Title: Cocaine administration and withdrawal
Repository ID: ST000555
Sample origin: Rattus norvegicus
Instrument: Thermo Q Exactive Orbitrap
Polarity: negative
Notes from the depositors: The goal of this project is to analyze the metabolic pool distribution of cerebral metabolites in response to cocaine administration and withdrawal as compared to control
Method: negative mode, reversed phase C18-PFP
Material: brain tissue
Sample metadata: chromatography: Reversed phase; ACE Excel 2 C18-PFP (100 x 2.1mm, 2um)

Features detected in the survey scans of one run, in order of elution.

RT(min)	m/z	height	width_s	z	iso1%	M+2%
6.01	720.7	7.8e3	4	-	-	-
6.01	973.3	5.7e3	2	-	-	-
6.02	452.4	2.4e4	2	1	25	-
6.02	727.6	2.3e4	8	-	-	-
6.02	606.6	2.2e4	2	-	-	-
6.02	665.9	2.2e4	3	1	43	-
6.02	581.4	2.2e4	3	-	-	-
6.02	631.8	2.1e4	3	-	-	-
6.02	914.9	1.5e4	5	-	-	-
6.02	605.0	1.3e4	8	-	-	-
6.02	775.7	1.2e4	3	-	-	-
6.02	852.6	1.1e4	13	1	64	-
6.02	956.1	1.0e4	2	-	-	-
6.02	959.2	9.6e3	4	-	-	-
6.02	871.4	9.5e3	4	-	-	-
6.02	461.5	9.0e3	3	-	-	-
6.02	435.3	8.6e3	5	-	-	-
6.02	779.8	7.5e3	2	-	-	-
6.02	750.8	6.7e3	3	-	-	-
6.02	498.6	6.1e3	8	-	-	-
6.03	980.0	2.5e4	7	1	90	-
6.03	682.6	1.8e4	12	-	-	-
6.03	603.7	1.3e4	3	-	-	-
6.03	800.6	1.3e4	10	-	-	-
6.03	667.4	1.1e4	6	-	-	-
6.03	681.0	1.0e4	2	-	-	-
6.03	793.5	8.9e3	4	-	-	-
6.03	429.4	8.4e3	12	-	-	-
6.03	866.1	8.0e3	8	-	-	-
6.03	364.7	7.7e3	5	-	-	-
6.03	523.5	6.3e3	8	-	-	-
6.03	264.8	6.1e3	3	-	-	-
6.04	744.5	3.5e4	8	-	-	-
6.04	706.5	1.7e4	12	1	55	-
6.04	619.5	1.6e4	3	-	-	-
6.04	672.6	1.6e4	9	-	-	-
6.04	701.6	1.4e4	3	-	-	-
6.04	733.3	1.4e4	2	-	-	-
6.04	231.3	1.3e4	9	-	-	-
6.04	957.1	1.3e4	2	-	-	-
